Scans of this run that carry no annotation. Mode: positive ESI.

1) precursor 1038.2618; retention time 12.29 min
<p m="355.0689" h="100"/> <p m="299.0599" h="54"/> <p m="503.1076" h="44"/> <p m="429.0898" h="44"/> <p m="225.0418" h="43"/> <p m="504.1032" h="42"/> <p m="301.0575" h="40"/> <p m="1038.2505" h="39"/> <p m="313.1134" h="37"/> <p m="577.1146" h="32"/> <p m="357.0650" h="31"/> <p m="239.0958" h="31"/> <p m="283.0467" h="28"/> <p m="221.0841" h="27"/> <p m="536.8782" h="27"/> <p m="358.0722" h="26"/> <p m="430.0912" h="25"/> <p m="281.0505" h="24"/>

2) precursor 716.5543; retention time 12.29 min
<p m="184.0734" h="100"/> <p m="578.5190" h="31"/> <p m="575.5411" h="26"/> <p m="577.5148" h="26"/> <p m="339.3302" h="21"/> <p m="124.9987" h="17"/> <p m="249.2213" h="15"/> <p m="289.2169" h="15"/> <p m="533.3881" h="15"/> <p m="471.3318" h="14"/> <p m="605.4329" h="14"/> <p m="157.1225" h="14"/> <p m="269.0412" h="13"/> <p m="698.3176" h="13"/> <p m="98.9802" h="13"/> <p m="340.2829" h="13"/> <p m="456.3227" h="13"/> <p m="188.0829" h="13"/>

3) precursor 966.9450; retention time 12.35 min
<p m="637.3007" h="100"/> <p m="638.3064" h="80"/> <p m="659.2823" h="79"/> <p m="660.2844" h="63"/> <p m="581.2440" h="50"/> <p m="330.2029" h="40"/> <p m="525.1762" h="39"/> <p m="582.2433" h="24"/> <p m="659.4197" h="18"/> <p m="333.2666" h="17"/> <p m="282.1278" h="17"/> <p m="217.0523" h="17"/> <p m="300.0773" h="17"/> <p m="654.3188" h="16"/> <p m="208.1259" h="16"/> <p m="539.4052" h="16"/> <p m="259.1724" h="16"/> <p m="644.4774" h="15"/>

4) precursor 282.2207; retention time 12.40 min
<p m="282.2211" h="100"/> <p m="134.0949" h="39"/> <p m="210.1275" h="16"/> <p m="187.0809" h="11"/> <p m="141.1286" h="10"/> <p m="147.1134" h="10"/> <p m="183.0920" h="10"/> <p m="224.1586" h="9"/> <p m="135.0994" h="9"/> <p m="158.1532" h="9"/> <p m="265.2535" h="9"/> <p m="201.0802" h="9"/> <p m="224.8705" h="9"/> <p m="220.9411" h="8"/> <p m="245.2267" h="8"/> <p m="252.1292" h="8"/> <p m="261.8925" h="8"/> <p m="118.0800" h="8"/>

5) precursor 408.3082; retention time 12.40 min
<p m="184.0729" h="100"/> <p m="250.1757" h="33"/> <p m="264.2694" h="28"/> <p m="124.9994" h="15"/> <p m="265.2742" h="14"/> <p m="266.1663" h="11"/> <p m="166.0601" h="11"/> <p m="368.3875" h="10"/> <p m="185.0807" h="10"/> <p m="236.1591" h="9"/> <p m="256.0074" h="9"/> <p m="104.1057" h="9"/> <p m="198.1845" h="9"/> <p m="211.0814" h="9"/> <p m="221.1762" h="9"/> <p m="207.1548" h="8"/> <p m="98.9838" h="8"/> <p m="165.0285" h="8"/>

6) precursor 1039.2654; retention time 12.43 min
<p m="355.0698" h="100"/> <p m="239.0939" h="79"/> <p m="356.0712" h="48"/> <p m="285.0140" h="45"/> <p m="503.1039" h="43"/> <p m="225.0436" h="41"/> <p m="300.0625" h="37"/> <p m="299.0601" h="37"/> <p m="429.0884" h="35"/> <p m="295.1033" h="31"/> <p m="359.0295" h="31"/> <p m="504.1129" h="31"/> <p m="357.0656" h="29"/> <p m="430.0881" h="25"/> <p m="281.0552" h="24"/> <p m="506.1090" h="23"/> <p m="415.0288" h="23"/> <p m="343.0135" h="22"/>

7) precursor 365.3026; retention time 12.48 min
<p m="365.3017" h="100"/> <p m="264.2703" h="13"/> <p m="184.0748" h="9"/> <p m="284.3356" h="6"/> <p m="256.2620" h="6"/> <p m="185.0797" h="6"/> <p m="189.0026" h="5"/> <p m="227.0398" h="5"/> <p m="345.0848" h="5"/> <p m="179.1487" h="4"/> <p m="327.0481" h="4"/> <p m="106.0619" h="4"/> <p m="333.1009" h="4"/> <p m="147.1182" h="4"/> <p m="323.2165" h="4"/> <p m="194.0700" h="4"/> <p m="197.8516" h="3"/> <p m="130.1186" h="3"/>

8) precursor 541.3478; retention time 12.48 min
<p m="541.3454" h="100"/> <p m="478.3293" h="13"/> <p m="264.2710" h="11"/> <p m="311.2977" h="11"/> <p m="173.0188" h="11"/> <p m="209.0158" h="10"/> <p m="123.1157" h="9"/> <p m="539.3253" h="9"/> <p m="369.2601" h="9"/> <p m="379.0533" h="9"/> <p m="177.0054" h="8"/> <p m="368.0807" h="8"/> <p m="309.2158" h="8"/> <p m="329.9051" h="8"/> <p m="332.2887" h="8"/> <p m="177.0504" h="8"/> <p m="288.9565" h="8"/> <p m="538.4082" h="8"/>

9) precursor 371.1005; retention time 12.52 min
<p m="355.0698" h="100"/> <p m="285.0088" h="68"/> <p m="266.9962" h="49"/> <p m="356.0705" h="34"/> <p m="369.3539" h="31"/> <p m="369.3860" h="29"/> <p m="368.4254" h="26"/> <p m="369.4259" h="24"/> <p m="268.9792" h="22"/> <p m="267.9992" h="17"/> <p m="299.0681" h="17"/> <p m="269.9911" h="16"/> <p m="287.0098" h="16"/> <p m="303.0164" h="14"/> <p m="368.3880" h="14"/> <p m="265.0214" h="13"/> <p m="161.1143" h="13"/> <p m="147.1224" h="12"/>

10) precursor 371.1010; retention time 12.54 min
<p m="355.0703" h="100"/> <p m="285.0076" h="67"/> <p m="356.0685" h="46"/> <p m="368.4235" h="42"/> <p m="369.3488" h="36"/> <p m="357.0699" h="30"/> <p m="268.9776" h="30"/> <p m="371.1059" h="28"/> <p m="266.9995" h="27"/> <p m="283.0240" h="23"/> <p m="281.0535" h="22"/> <p m="184.0758" h="21"/> <p m="369.4288" h="20"/> <p m="369.3883" h="19"/> <p m="265.0151" h="16"/> <p m="299.0608" h="15"/> <p m="287.0130" h="15"/> <p m="368.3800" h="15"/>

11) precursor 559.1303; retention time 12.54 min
<p m="559.1297" h="100"/> <p m="373.1031" h="11"/> <p m="223.0643" h="8"/> <p m="225.0617" h="8"/> <p m="301.0613" h="6"/> <p m="283.0469" h="6"/> <p m="287.0075" h="5"/> <p m="374.0952" h="5"/> <p m="357.0732" h="5"/> <p m="311.2950" h="4"/> <p m="372.1030" h="4"/> <p m="440.7838" h="4"/> <p m="281.0464" h="4"/> <p m="345.7425" h="3"/> <p m="288.0077" h="3"/> <p m="386.7393" h="3"/> <p m="226.0373" h="3"/> <p m="407.7437" h="3"/>

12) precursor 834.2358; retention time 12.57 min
<p m="264.2701" h="100"/> <p m="184.0737" h="95"/> <p m="265.2723" h="64"/> <p m="832.2383" h="63"/> <p m="355.0669" h="55"/> <p m="299.0605" h="54"/> <p m="812.6827" h="52"/> <p m="239.0919" h="48"/> <p m="834.2421" h="48"/> <p m="221.0823" h="44"/> <p m="225.0411" h="41"/> <p m="649.6249" h="37"/> <p m="373.0898" h="36"/> <p m="356.0680" h="33"/> <p m="282.2774" h="33"/> <p m="147.0671" h="30"/> <p m="359.0300" h="29"/> <p m="357.0673" h="29"/>

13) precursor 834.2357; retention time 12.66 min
<p m="184.0713" h="100"/> <p m="265.2712" h="93"/> <p m="264.2710" h="85"/> <p m="239.0964" h="78"/> <p m="355.0687" h="78"/> <p m="812.6921" h="55"/> <p m="299.0566" h="53"/> <p m="834.2376" h="38"/> <p m="285.0096" h="36"/> <p m="147.0660" h="34"/> <p m="149.0489" h="33"/> <p m="356.0757" h="31"/> <p m="221.0833" h="31"/> <p m="281.0482" h="30"/> <p m="266.2732" h="30"/> <p m="266.9953" h="29"/> <p m="831.6859" h="27"/> <p m="651.6389" h="27"/>

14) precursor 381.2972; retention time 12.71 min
<p m="381.2956" h="100"/> <p m="339.1822" h="18"/> <p m="341.1787" h="17"/> <p m="282.2512" h="15"/> <p m="113.0161" h="14"/> <p m="183.0436" h="13"/> <p m="323.1629" h="13"/> <p m="169.9135" h="13"/> <p m="132.0508" h="13"/> <p m="142.0251" h="12"/> <p m="285.0836" h="12"/> <p m="337.1693" h="12"/> <p m="213.9881" h="11"/> <p m="131.0249" h="11"/> <p m="198.9997" h="11"/> <p m="188.9835" h="11"/> <p m="322.1666" h="11"/> <p m="340.1801" h="11"/>

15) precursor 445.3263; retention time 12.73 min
<p m="445.3264" h="100"/> <p m="440.0411" h="10"/> <p m="197.0974" h="9"/> <p m="396.9779" h="9"/> <p m="223.0677" h="8"/> <p m="248.0551" h="8"/> <p m="422.3749" h="8"/> <p m="203.1403" h="7"/> <p m="225.0494" h="7"/> <p m="350.0061" h="7"/> <p m="259.1691" h="7"/> <p m="296.2979" h="7"/> <p m="176.0572" h="6"/> <p m="145.9776" h="6"/> <p m="207.0947" h="6"/> <p m="387.2164" h="6"/> <p m="188.1564" h="6"/> <p m="206.9145" h="6"/>

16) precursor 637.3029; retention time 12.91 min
<p m="637.2991" h="100"/> <p m="393.0854" h="42"/> <p m="264.2692" h="32"/> <p m="197.0595" h="29"/> <p m="251.0414" h="23"/> <p m="147.1174" h="22"/> <p m="634.4129" h="22"/> <p m="337.0231" h="21"/> <p m="635.4101" h="21"/> <p m="634.4658" h="20"/> <p m="394.0895" h="19"/> <p m="620.5898" h="18"/> <p m="169.0714" h="15"/> <p m="189.1776" h="15"/> <p m="259.1755" h="14"/> <p m="283.2651" h="14"/> <p m="170.0793" h="14"/> <p m="197.0918" h="14"/>

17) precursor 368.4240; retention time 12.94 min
<p m="368.4266" h="100"/> <p m="184.0732" h="41"/> <p m="355.0691" h="29"/> <p m="258.9964" h="15"/> <p m="121.0994" h="15"/> <p m="167.0521" h="14"/> <p m="365.2603" h="14"/> <p m="142.1626" h="14"/> <p m="197.1365" h="13"/> <p m="247.2385" h="13"/> <p m="95.0838" h="12"/> <p m="199.0110" h="12"/> <p m="205.1256" h="12"/> <p m="105.0714" h="11"/> <p m="285.0020" h="11"/> <p m="324.3280" h="11"/> <p m="340.3231" h="11"/> <p m="351.3203" h="11"/>

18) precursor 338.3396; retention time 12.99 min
<p m="338.3392" h="100"/> <p m="262.9782" h="15"/> <p m="231.0106" h="15"/> <p m="301.2938" h="14"/> <p m="221.2041" h="14"/> <p m="321.3114" h="14"/> <p m="183.0273" h="13"/> <p m="133.9006" h="13"/> <p m="240.2652" h="12"/> <p m="336.2500" h="12"/> <p m="175.0247" h="11"/> <p m="221.1154" h="11"/> <p m="303.3018" h="11"/> <p m="123.1202" h="11"/> <p m="117.9223" h="11"/> <p m="223.1092" h="10"/> <p m="139.0112" h="10"/> <p m="177.0397" h="10"/>

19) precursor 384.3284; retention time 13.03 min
<p m="384.3248" h="100"/> <p m="324.3180" h="8"/> <p m="112.1155" h="8"/> <p m="287.0470" h="8"/> <p m="245.9182" h="7"/> <p m="127.1202" h="7"/> <p m="367.3369" h="7"/> <p m="177.1205" h="7"/> <p m="331.7923" h="7"/> <p m="185.0715" h="7"/> <p m="251.0917" h="7"/> <p m="137.1333" h="6"/> <p m="338.3675" h="6"/> <p m="348.2937" h="6"/> <p m="319.9724" h="6"/> <p m="165.1226" h="6"/> <p m="199.9654" h="6"/> <p m="275.1595" h="5"/>

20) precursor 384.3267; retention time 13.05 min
<p m="384.3279" h="100"/> <p m="105.0713" h="19"/> <p m="253.1212" h="10"/> <p m="206.1345" h="9"/> <p m="287.1277" h="9"/> <p m="122.0945" h="9"/> <p m="171.1750" h="9"/> <p m="337.3553" h="8"/> <p m="121.0621" h="8"/> <p m="132.0501" h="8"/> <p m="256.1377" h="8"/> <p m="145.0639" h="7"/> <p m="324.3215" h="7"/> <p m="101.0576" h="7"/> <p m="382.4164" h="7"/> <p m="255.2064" h="7"/> <p m="382.3033" h="7"/> <p m="340.1798" h="6"/>

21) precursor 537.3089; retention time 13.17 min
<p m="537.3116" h="100"/> <p m="264.2697" h="80"/> <p m="282.2780" h="80"/> <p m="265.2732" h="34"/> <p m="283.2825" h="26"/> <p m="521.5090" h="24"/> <p m="520.5016" h="23"/> <p m="371.1104" h="22"/> <p m="281.2910" h="18"/> <p m="349.1323" h="17"/> <p m="167.0542" h="17"/> <p m="535.2991" h="17"/> <p m="300.3098" h="14"/> <p m="256.2627" h="14"/> <p m="213.8713" h="13"/> <p m="267.1364" h="12"/> <p m="282.3169" h="12"/> <p m="276.9854" h="12"/>

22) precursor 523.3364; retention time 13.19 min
<p m="523.3380" h="100"/> <p m="381.3273" h="53"/> <p m="214.0807" h="20"/> <p m="506.4822" h="19"/> <p m="264.2641" h="19"/> <p m="223.0613" h="17"/> <p m="119.9534" h="16"/> <p m="255.2251" h="16"/> <p m="488.4698" h="16"/> <p m="202.0534" h="15"/> <p m="97.1023" h="15"/> <p m="197.0635" h="15"/> <p m="209.0930" h="15"/> <p m="286.2556" h="15"/> <p m="269.3014" h="15"/> <p m="155.1400" h="15"/> <p m="167.0440" h="15"/> <p m="230.9438" h="15"/>

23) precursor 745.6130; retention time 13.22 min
<p m="184.0725" h="100"/> <p m="603.5350" h="19"/> <p m="745.6127" h="15"/> <p m="185.0757" h="14"/> <p m="604.5322" h="14"/> <p m="429.0875" h="6"/> <p m="194.9957" h="6"/> <p m="149.0436" h="5"/> <p m="430.0850" h="5"/> <p m="308.3014" h="5"/> <p m="355.0665" h="4"/> <p m="431.0863" h="4"/> <p m="186.0718" h="4"/> <p m="504.1107" h="4"/> <p m="240.9852" h="4"/> <p m="167.0589" h="4"/> <p m="299.0611" h="4"/> <p m="605.5376" h="4"/>

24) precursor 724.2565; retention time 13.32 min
<p m="683.2267" h="100"/> <p m="685.2250" h="51"/> <p m="684.2324" h="34"/> <p m="724.2470" h="31"/> <p m="184.0715" h="24"/> <p m="667.1977" h="16"/> <p m="101.0705" h="15"/> <p m="669.2007" h="13"/> <p m="686.2328" h="12"/> <p m="621.3051" h="8"/> <p m="622.3099" h="8"/> <p m="627.1762" h="7"/> <p m="385.3319" h="7"/> <p m="359.0415" h="7"/> <p m="721.5656" h="7"/> <p m="509.1822" h="6"/> <p m="351.0517" h="6"/> <p m="579.5222" h="6"/>

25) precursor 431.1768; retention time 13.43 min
<p m="431.1757" h="100"/> <p m="179.0003" h="36"/> <p m="415.1519" h="29"/> <p m="213.0027" h="23"/> <p m="196.9741" h="19"/> <p m="211.9945" h="19"/> <p m="416.1500" h="19"/> <p m="214.9848" h="19"/> <p m="417.1481" h="18"/> <p m="197.0090" h="18"/> <p m="429.3164" h="17"/> <p m="244.1906" h="16"/> <p m="348.2521" h="16"/> <p m="138.0166" h="14"/> <p m="423.4940" h="14"/> <p m="213.0493" h="14"/> <p m="181.9796" h="14"/> <p m="164.1151" h="13"/>

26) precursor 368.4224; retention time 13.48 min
<p m="368.4217" h="100"/> <p m="264.2669" h="20"/> <p m="184.0772" h="14"/> <p m="250.9683" h="12"/> <p m="355.0675" h="11"/> <p m="104.1075" h="8"/> <p m="366.2926" h="8"/> <p m="147.0118" h="8"/> <p m="162.0943" h="8"/> <p m="267.1135" h="8"/> <p m="267.9979" h="8"/> <p m="223.0968" h="7"/> <p m="234.1751" h="7"/> <p m="124.9996" h="7"/> <p m="95.0854" h="7"/> <p m="215.1581" h="7"/> <p m="209.0123" h="7"/> <p m="173.0078" h="6"/>

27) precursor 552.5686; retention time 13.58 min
<p m="268.2990" h="100"/> <p m="550.6275" h="91"/> <p m="552.5667" h="45"/> <p m="284.2933" h="40"/> <p m="534.5482" h="26"/> <p m="97.1035" h="24"/> <p m="187.0695" h="23"/> <p m="298.3387" h="22"/> <p m="465.3482" h="21"/> <p m="269.2975" h="19"/> <p m="205.1336" h="16"/> <p m="536.5127" h="16"/> <p m="346.9475" h="15"/> <p m="516.9734" h="15"/> <p m="102.0891" h="15"/> <p m="85.0731" h="15"/> <p m="195.0816" h="15"/> <p m="269.1446" h="15"/>

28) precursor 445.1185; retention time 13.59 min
<p m="359.0281" h="100"/> <p m="429.0868" h="97"/> <p m="149.0442" h="62"/> <p m="341.0164" h="51"/> <p m="225.0412" h="40"/> <p m="147.0648" h="31"/> <p m="167.0537" h="26"/> <p m="360.0272" h="25"/> <p m="361.0245" h="24"/> <p m="324.9830" h="21"/> <p m="430.0855" h="20"/> <p m="343.0129" h="17"/> <p m="209.0110" h="15"/> <p m="227.0404" h="14"/> <p m="207.0369" h="12"/> <p m="149.1307" h="12"/> <p m="431.0843" h="11"/> <p m="429.3227" h="11"/>

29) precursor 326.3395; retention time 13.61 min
<p m="326.3391" h="100"/> <p m="261.8960" h="13"/> <p m="243.8823" h="10"/> <p m="230.8620" h="6"/> <p m="279.9031" h="5"/> <p m="228.8924" h="5"/> <p m="102.0901" h="4"/> <p m="220.8665" h="4"/> <p m="116.1050" h="4"/> <p m="145.0635" h="4"/> <p m="215.8848" h="4"/> <p m="217.8800" h="4"/> <p m="171.0393" h="4"/> <p m="284.9026" h="4"/> <p m="186.1814" h="4"/> <p m="262.8870" h="4"/> <p m="303.1867" h="4"/> <p m="165.1607" h="3"/>

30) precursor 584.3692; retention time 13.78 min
<p m="584.3706" h="100"/> <p m="358.1070" h="100"/> <p m="558.0036" h="61"/> <p m="197.0532" h="40"/> <p m="209.0614" h="36"/> <p m="319.0822" h="35"/> <p m="582.5748" h="34"/> <p m="332.0883" h="34"/> <p m="237.0892" h="31"/> <p m="265.1193" h="26"/> <p m="359.1102" h="26"/> <p m="223.0743" h="24"/> <p m="320.0855" h="24"/> <p m="471.2906" h="24"/> <p m="218.0515" h="22"/> <p m="171.0732" h="22"/> <p m="430.3119" h="21"/> <p m="93.0706" h="20"/>

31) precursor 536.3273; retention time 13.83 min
<p m="282.2783" h="100"/> <p m="264.2667" h="79"/> <p m="253.0406" h="57"/> <p m="477.2892" h="46"/> <p m="254.2444" h="45"/> <p m="281.2920" h="34"/> <p m="299.3026" h="32"/> <p m="309.1037" h="25"/> <p m="520.5095" h="25"/> <p m="365.1666" h="24"/> <p m="225.0477" h="22"/> <p m="471.7946" h="21"/> <p m="421.2274" h="21"/> <p m="265.2728" h="19"/> <p m="478.2958" h="18"/> <p m="254.0468" h="17"/> <p m="272.2596" h="13"/> <p m="307.1120" h="13"/>

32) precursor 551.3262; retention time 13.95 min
<p m="551.3242" h="100"/> <p m="327.0764" h="73"/> <p m="495.2633" h="66"/> <p m="439.2009" h="60"/> <p m="383.1378" h="54"/> <p m="251.0443" h="32"/> <p m="496.2689" h="29"/> <p m="384.1336" h="29"/> <p m="296.2549" h="17"/> <p m="328.0824" h="16"/> <p m="497.2749" h="14"/> <p m="306.1391" h="14"/> <p m="193.0160" h="13"/> <p m="72.9485" h="12"/> <p m="159.1193" h="12"/> <p m="253.1240" h="12"/> <p m="311.2985" h="12"/> <p m="252.0551" h="12"/>

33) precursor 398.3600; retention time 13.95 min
<p m="340.3555" h="100"/> <p m="396.3509" h="92"/> <p m="341.3593" h="54"/> <p m="395.3451" h="37"/> <p m="379.3156" h="29"/> <p m="133.9740" h="29"/> <p m="316.9778" h="23"/> <p m="254.0071" h="22"/> <p m="395.2722" h="22"/> <p m="385.7814" h="20"/> <p m="125.8591" h="20"/> <p m="237.0741" h="20"/> <p m="267.9623" h="20"/> <p m="378.0013" h="20"/> <p m="135.9971" h="19"/> <p m="182.9652" h="19"/> <p m="384.2368" h="19"/> <p m="153.0229" h="18"/>

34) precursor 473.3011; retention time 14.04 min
<p m="473.3020" h="100"/> <p m="239.1136" h="24"/> <p m="171.0065" h="20"/> <p m="137.0131" h="19"/> <p m="199.0636" h="16"/> <p m="153.0009" h="15"/> <p m="173.0104" h="14"/> <p m="243.1666" h="14"/> <p m="451.0118" h="14"/> <p m="139.0226" h="14"/> <p m="471.4235" h="14"/> <p m="471.6755" h="14"/> <p m="224.1193" h="13"/> <p m="125.0619" h="12"/> <p m="223.1176" h="12"/> <p m="279.2262" h="12"/> <p m="109.1006" h="12"/> <p m="241.2022" h="11"/>

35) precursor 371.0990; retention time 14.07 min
<p m="355.0676" h="100"/> <p m="368.4200" h="52"/> <p m="285.0111" h="41"/> <p m="357.0637" h="40"/> <p m="369.4321" h="32"/> <p m="299.0647" h="22"/> <p m="284.9720" h="19"/> <p m="281.0478" h="18"/> <p m="213.2437" h="15"/> <p m="167.0541" h="15"/> <p m="315.1081" h="15"/> <p m="119.9663" h="14"/> <p m="356.0757" h="14"/> <p m="166.0920" h="14"/> <p m="133.0803" h="13"/> <p m="137.1259" h="13"/> <p m="303.0518" h="13"/> <p m="146.9732" h="13"/>

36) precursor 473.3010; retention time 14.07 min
<p m="473.3003" h="100"/> <p m="470.4381" h="9"/> <p m="471.4325" h="5"/> <p m="171.0107" h="4"/> <p m="121.0103" h="4"/> <p m="138.0049" h="4"/> <p m="175.0137" h="4"/> <p m="262.0242" h="4"/> <p m="137.0087" h="4"/> <p m="153.0137" h="4"/> <p m="251.0564" h="3"/> <p m="179.0099" h="3"/> <p m="363.1688" h="3"/> <p m="468.7356" h="3"/> <p m="117.9522" h="3"/> <p m="371.1790" h="3"/> <p m="430.0890" h="3"/> <p m="199.0187" h="3"/>

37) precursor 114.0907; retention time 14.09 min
<p m="114.0906" h="100"/> <p m="101.0114" h="13"/> <p m="58.9634" h="11"/> <p m="96.8927" h="8"/> <p m="94.8975" h="8"/> <p m="74.0921" h="5"/>

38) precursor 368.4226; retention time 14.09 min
<p m="368.4223" h="100"/> <p m="285.0086" h="27"/> <p m="239.2335" h="19"/> <p m="355.0670" h="19"/> <p m="366.3289" h="17"/> <p m="265.2476" h="13"/> <p m="266.9973" h="11"/> <p m="345.2205" h="11"/> <p m="303.1281" h="10"/> <p m="183.0377" h="9"/> <p m="366.3687" h="9"/> <p m="91.9102" h="9"/> <p m="130.9813" h="9"/> <p m="240.0890" h="9"/> <p m="229.9840" h="9"/> <p m="248.2361" h="9"/> <p m="265.0286" h="9"/> <p m="284.2410" h="9"/>

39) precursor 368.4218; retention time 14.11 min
<p m="368.4207" h="100"/> <p m="285.0078" h="23"/> <p m="355.0681" h="23"/> <p m="366.3677" h="16"/> <p m="268.9797" h="11"/> <p m="135.1152" h="10"/> <p m="203.0010" h="10"/> <p m="133.1044" h="9"/> <p m="312.3268" h="9"/> <p m="264.2640" h="9"/> <p m="351.3528" h="9"/> <p m="306.2823" h="9"/> <p m="349.3361" h="9"/> <p m="139.1422" h="9"/> <p m="223.2126" h="9"/> <p m="315.2282" h="9"/> <p m="205.0083" h="8"/> <p m="273.2628" h="8"/>

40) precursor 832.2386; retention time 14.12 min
<p m="355.0658" h="100"/> <p m="832.2429" h="88"/> <p m="357.0632" h="36"/> <p m="301.0573" h="36"/> <p m="264.2637" h="34"/> <p m="149.0455" h="31"/> <p m="299.1049" h="29"/> <p m="359.0304" h="29"/> <p m="281.0485" h="28"/> <p m="299.0621" h="27"/> <p m="360.0361" h="27"/> <p m="225.0392" h="26"/> <p m="356.0683" h="26"/> <p m="221.0789" h="25"/> <p m="239.0911" h="24"/> <p m="285.0052" h="23"/> <p m="361.0284" h="22"/> <p m="429.0781" h="22"/>

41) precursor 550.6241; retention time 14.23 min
<p m="550.6219" h="100"/> <p m="210.1829" h="44"/> <p m="355.0596" h="20"/> <p m="298.3525" h="19"/> <p m="548.4762" h="19"/> <p m="264.2646" h="18"/> <p m="211.1891" h="18"/> <p m="482.4738" h="15"/> <p m="135.0691" h="15"/> <p m="210.1204" h="15"/> <p m="341.0231" h="15"/> <p m="187.9979" h="14"/> <p m="297.3418" h="14"/> <p m="45.9302" h="13"/> <p m="283.1029" h="13"/> <p m="406.6838" h="13"/> <p m="227.0394" h="13"/> <p m="111.1136" h="12"/>

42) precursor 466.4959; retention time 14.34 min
<p m="466.4973" h="100"/> <p m="298.3107" h="18"/> <p m="187.0737" h="14"/> <p m="449.3374" h="12"/> <p m="159.0435" h="9"/> <p m="145.0647" h="7"/> <p m="226.1783" h="6"/> <p m="199.0788" h="6"/> <p m="197.0615" h="6"/> <p m="209.0975" h="6"/> <p m="225.0411" h="6"/> <p m="256.2615" h="6"/> <p m="300.0560" h="6"/> <p m="239.1200" h="5"/> <p m="299.3135" h="5"/> <p m="200.2350" h="5"/> <p m="451.3490" h="5"/> <p m="183.0809" h="4"/>

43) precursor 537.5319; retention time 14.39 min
<p m="282.2771" h="100"/> <p m="264.2653" h="74"/> <p m="537.5291" h="46"/> <p m="283.2800" h="37"/> <p m="310.3057" h="19"/> <p m="336.8022" h="18"/> <p m="281.0465" h="18"/> <p m="453.7779" h="16"/> <p m="503.1039" h="15"/> <p m="300.2862" h="14"/> <p m="281.2927" h="14"/> <p m="489.8079" h="14"/> <p m="266.1271" h="13"/> <p m="175.0227" h="13"/> <p m="520.4998" h="13"/> <p m="535.3859" h="12"/> <p m="285.0026" h="12"/> <p m="256.2297" h="12"/>

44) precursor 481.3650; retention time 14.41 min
<p m="481.3694" h="100"/> <p m="449.3394" h="96"/> <p m="187.0794" h="36"/> <p m="450.3413" h="31"/> <p m="201.0538" h="31"/> <p m="253.1199" h="26"/> <p m="239.1067" h="24"/> <p m="188.0760" h="20"/> <p m="236.1140" h="20"/> <p m="197.0887" h="19"/> <p m="181.0944" h="16"/> <p m="472.2720" h="16"/> <p m="202.0539" h="14"/> <p m="159.0480" h="14"/> <p m="255.1013" h="14"/> <p m="478.5088" h="14"/> <p m="309.3306" h="13"/> <p m="115.0573" h="13"/>

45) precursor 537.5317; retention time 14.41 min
<p m="282.2793" h="100"/> <p m="537.5375" h="88"/> <p m="264.2676" h="60"/> <p m="281.2934" h="56"/> <p m="299.3008" h="37"/> <p m="489.7981" h="37"/> <p m="520.5087" h="33"/> <p m="283.2839" h="29"/> <p m="300.2895" h="26"/> <p m="175.0137" h="25"/> <p m="299.0548" h="24"/> <p m="311.3096" h="23"/> <p m="471.7893" h="21"/> <p m="281.0485" h="20"/> <p m="521.5092" h="16"/> <p m="265.2740" h="16"/> <p m="130.0503" h="15"/> <p m="490.7989" h="14"/>

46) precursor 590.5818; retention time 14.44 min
<p m="310.3093" h="100"/> <p m="355.0685" h="22"/> <p m="309.3238" h="20"/> <p m="311.3149" h="12"/> <p m="327.3387" h="10"/> <p m="281.0511" h="7"/> <p m="299.0583" h="7"/> <p m="299.0995" h="7"/> <p m="297.0792" h="5"/> <p m="207.0326" h="4"/> <p m="356.0655" h="4"/> <p m="588.5440" h="4"/> <p m="571.5730" h="4"/> <p m="239.0955" h="4"/> <p m="308.7191" h="4"/> <p m="282.2797" h="4"/> <p m="250.2562" h="3"/> <p m="587.5430" h="3"/>

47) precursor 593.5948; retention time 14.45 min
<p m="310.3102" h="100"/> <p m="593.5946" h="51"/> <p m="355.0683" h="29"/> <p m="299.0611" h="29"/> <p m="311.3127" h="18"/> <p m="297.0794" h="17"/> <p m="309.3261" h="15"/> <p m="327.3358" h="12"/> <p m="281.0493" h="11"/> <p m="285.0062" h="10"/> <p m="223.0619" h="10"/> <p m="356.0668" h="7"/> <p m="225.0417" h="7"/> <p m="264.2672" h="6"/> <p m="149.0433" h="6"/> <p m="357.0646" h="6"/> <p m="226.0430" h="5"/> <p m="266.9977" h="5"/>

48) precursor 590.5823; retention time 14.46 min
<p m="310.3088" h="100"/> <p m="309.3236" h="26"/> <p m="327.3339" h="23"/> <p m="355.0684" h="18"/> <p m="299.0591" h="15"/> <p m="311.3122" h="14"/> <p m="588.5516" h="13"/> <p m="285.0128" h="10"/> <p m="356.0696" h="10"/> <p m="576.5712" h="8"/> <p m="266.9981" h="6"/> <p m="225.0447" h="6"/> <p m="264.2650" h="5"/> <p m="587.5406" h="5"/> <p m="577.1133" h="4"/> <p m="282.2781" h="4"/> <p m="292.3006" h="4"/> <p m="274.9909" h="4"/>

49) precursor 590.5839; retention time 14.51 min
<p m="310.3092" h="100"/> <p m="309.3232" h="13"/> <p m="311.3110" h="12"/> <p m="355.0712" h="11"/> <p m="588.5486" h="10"/> <p m="327.3354" h="9"/> <p m="587.5486" h="7"/> <p m="285.0052" h="6"/> <p m="299.0605" h="5"/> <p m="576.5734" h="5"/> <p m="328.3428" h="3"/> <p m="223.0638" h="3"/>

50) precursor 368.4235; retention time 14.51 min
<p m="368.4223" h="100"/> <p m="355.0693" h="71"/> <p m="285.0081" h="34"/> <p m="266.9954" h="31"/> <p m="299.0616" h="13"/> <p m="239.2305" h="12"/> <p m="123.1222" h="12"/> <p m="366.4190" h="11"/> <p m="171.0005" h="10"/> <p m="167.0587" h="10"/> <p m="250.9558" h="10"/> <p m="249.1767" h="9"/> <p m="109.1010" h="9"/> <p m="149.0118" h="9"/> <p m="366.1299" h="9"/> <p m="161.1314" h="9"/> <p m="245.0320" h="9"/> <p m="133.0300" h="9"/>

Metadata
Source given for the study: mixed oral bacterial isolates
Mass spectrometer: maXis
Preparation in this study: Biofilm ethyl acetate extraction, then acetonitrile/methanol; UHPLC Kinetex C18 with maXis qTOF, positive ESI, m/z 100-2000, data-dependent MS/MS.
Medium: SHI medium with sucrose
Material: biofilm extract
Dataset: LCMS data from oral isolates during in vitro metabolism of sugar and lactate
